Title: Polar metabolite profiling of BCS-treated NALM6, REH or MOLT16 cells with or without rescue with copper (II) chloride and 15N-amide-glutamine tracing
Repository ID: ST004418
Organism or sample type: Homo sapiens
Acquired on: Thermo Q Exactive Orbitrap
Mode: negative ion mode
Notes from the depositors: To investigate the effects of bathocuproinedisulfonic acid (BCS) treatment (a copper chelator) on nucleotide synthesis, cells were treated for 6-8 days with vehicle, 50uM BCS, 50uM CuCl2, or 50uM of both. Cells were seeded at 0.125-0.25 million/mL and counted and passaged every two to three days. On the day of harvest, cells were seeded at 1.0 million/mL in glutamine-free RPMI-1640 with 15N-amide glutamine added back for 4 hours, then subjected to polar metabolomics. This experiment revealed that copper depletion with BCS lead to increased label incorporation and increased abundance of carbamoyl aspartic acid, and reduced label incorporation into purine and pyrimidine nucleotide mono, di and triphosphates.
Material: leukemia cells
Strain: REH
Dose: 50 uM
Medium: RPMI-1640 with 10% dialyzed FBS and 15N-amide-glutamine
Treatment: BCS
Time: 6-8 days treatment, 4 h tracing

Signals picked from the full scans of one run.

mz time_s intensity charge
262.057 511 3.8e5 -
119.037 511 3.6e5 -
216.994 511 3.5e5 -
122.027 511 3.2e5 -
172.027 511 3.2e5 -
426.955 511 3.1e5 -
275.014 511 2.5e5 -
247.995 511 2.4e5 -
315.017 511 2.2e5 -
352.053 511 2.2e5 -
269.880 511 1.9e5 -
281.052 512 1.3e6 1
390.038 518 2.2e6 -
379.034 518 1.3e6 -
320.063 518 8.3e5 -
409.044 518 8.1e5 -
586.993 518 4.0e5 1
406.044 518 3.4e5 -
339.047 518 2.9e5 -
408.060 518 2.8e5 -
371.047 518 2.3e5 -
408.048 518 2.0e5 -
383.048 518 2.5e6 1
145.021 518 2.2e6 -
144.969 518 1.1e6 -
401.066 518 3.9e5 -
140.985 518 2.5e5 -
366.971 518 2.4e5 -
71.014 520 2.5e6 -
145.010 520 2.4e6 -
145.022 520 2.4e6 -
99.009 520 2.1e6 -
144.008 520 1.7e6 -
145.061 520 1.3e6 -
197.809 520 1.1e6 -
208.987 520 1.1e6 -
160.027 520 1.0e6 -
85.030 520 1.0e6 -
281.052 520 9.7e5 -
195.812 520 9.2e5 -
118.053 520 9.0e5 -
164.030 520 8.1e5 -
130.024 520 8.0e5 -
228.994 520 6.2e5 -
145.025 520 5.9e5 -
112.990 520 5.1e5 -
147.022 520 4.0e5 -
226.014 520 3.9e5 -
181.994 520 3.5e5 -
293.041 520 3.3e5 -
202.974 520 3.0e5 -
72.993 520 2.6e5 -
319.031 520 2.4e5 -
228.010 520 1.7e5 -
381.049 523 1.1e6 1
351.038 523 1.1e6 1
138.988 523 9.9e5 -
380.065 523 7.0e5 1
276.988 523 6.7e5 -
260.993 523 6.4e5 -
229.987 523 6.0e5 -
586.993 523 5.0e5 -
275.014 523 3.5e5 -
291.054 523 3.5e5 -
290.100 523 2.9e5 -
308.052 523 2.8e5 -
189.023 523 2.7e5 -
408.060 523 2.7e5 -
277.038 523 2.1e5 -
540.988 523 2.0e5 -
245.972 523 2.0e5 -
350.976 524 2.3e5 -
379.069 524 2.0e5 -
226.998 524 2.4e6 1
364.058 524 2.0e6 -
309.047 524 1.7e6 -
71.014 524 1.3e6 -
319.049 524 1.2e6 -
336.063 524 1.0e6 -
308.068 524 1.0e6 -
323.063 524 9.0e5 1
439.149 524 7.9e5 -
305.052 524 6.8e5 -
291.084 524 6.7e5 1
338.063 524 6.2e5 -
375.086 524 5.7e5 1
231.052 524 5.7e5 -
292.040 524 5.7e5 -
277.057 524 5.0e5 -
355.052 524 4.8e5 -
423.090 524 4.7e5 1
348.058 524 4.6e5 -
318.053 524 3.2e5 -
294.070 524 3.2e5 -
325.042 524 3.0e5 -
316.068 524 3.0e5 -
237.063 524 2.4e5 -
426.955 524 2.3e5 -
321.066 524 2.1e5 -
393.080 524 2.1e5 1
506.982 524 2.0e5 1
431.077 524 2.0e5 -
274.058 524 1.9e5 -
374.090 524 1.8e5 -
354.057 524 1.6e5 -
295.067 524 1.6e5 -
318.097 529 2.6e6 -
130.053 529 2.3e6 1
195.052 529 2.2e6 -
291.036 529 2.2e6 1
226.997 529 2.1e6 -
139.986 529 2.1e6 -
353.054 529 1.9e6 -
242.081 529 1.6e6 -
292.073 529 1.3e6 -
309.047 529 1.2e6 -
256.096 529 1.1e6 -
145.021 529 1.1e6 -
75.009 529 9.2e5 -
369.085 529 8.3e5 1
228.994 529 7.6e5 -
422.144 529 7.3e5 -
125.026 529 7.2e5 -
272.089 529 7.1e5 -
211.002 529 6.4e5 -
234.063 529 6.3e5 -
174.042 529 6.3e5 -
402.118 529 6.0e5 1
255.234 529 5.6e5 -
310.067 529 5.6e5 -
233.068 529 5.4e5 -
352.058 529 4.8e5 -
357.068 529 4.5e5 -
269.015 529 4.5e5 -
273.073 529 3.8e5 -
409.100 529 3.6e5 1
143.037 529 3.4e5 -
333.068 529 3.4e5 -
562.954 529 3.4e5 -
321.047 529 3.3e5 -
451.091 529 3.2e5 -
284.042 529 3.2e5 -
325.042 529 3.2e5 -
83.025 529 3.1e5 -
226.050 529 2.6e5 -
448.124 529 2.5e5 -
152.037 529 2.3e5 -
202.056 529 2.3e5 -
237.062 529 2.2e5 -
391.089 529 2.2e5 -
368.089 529 2.1e5 -
222.993 529 2.1e5 -
295.067 529 2.0e5 -
345.068 529 2.0e5 -
352.070 529 1.9e5 -
410.961 529 1.8e5 -
142.016 529 1.8e5 -
123.058 529 1.8e5 -
484.020 529 1.8e5 -
223.000 529 1.7e5 -
447.140 529 1.7e5 -
145.009 530 5.4e5 -
331.089 530 2.4e5 -
265.057 532 2.5e6 -
256.097 532 1.4e6 1
242.081 532 8.7e5 -
332.077 532 7.4e5 -
353.071 532 3.9e5 -
664.119 532 3.6e5 -
226.050 532 3.6e5 -
293.177 532 2.4e5 -
333.045 532 2.3e5 -
586.994 533 4.0e5 -
469.102 533 2.1e5 -
275.980 533 2.0e5 -
273.977 533 1.7e5 -
303.975 533 1.7e5 -
152.990 533 1.1e6 -
350.976 533 4.4e5 -
229.987 533 4.0e5 -
151.005 535 1.9e6 -
130.016 535 1.1e6 -
242.081 535 9.5e5 -
75.009 535 9.3e5 -
138.988 535 8.7e5 -
191.038 535 4.8e5 -
155.002 535 4.8e5 -
233.068 535 3.7e5 -
187.023 535 3.7e5 -
279.054 535 3.3e5 -
160.027 535 3.3e5 -
394.945 535 2.7e5 -
165.052 535 2.7e5 -
345.028 535 2.6e5 -
110.993 535 2.4e5 -
252.034 535 2.4e5 -
114.021 535 2.4e5 -
323.044 535 2.2e5 -
293.069 535 2.2e5 -
229.084 535 2.2e5 -
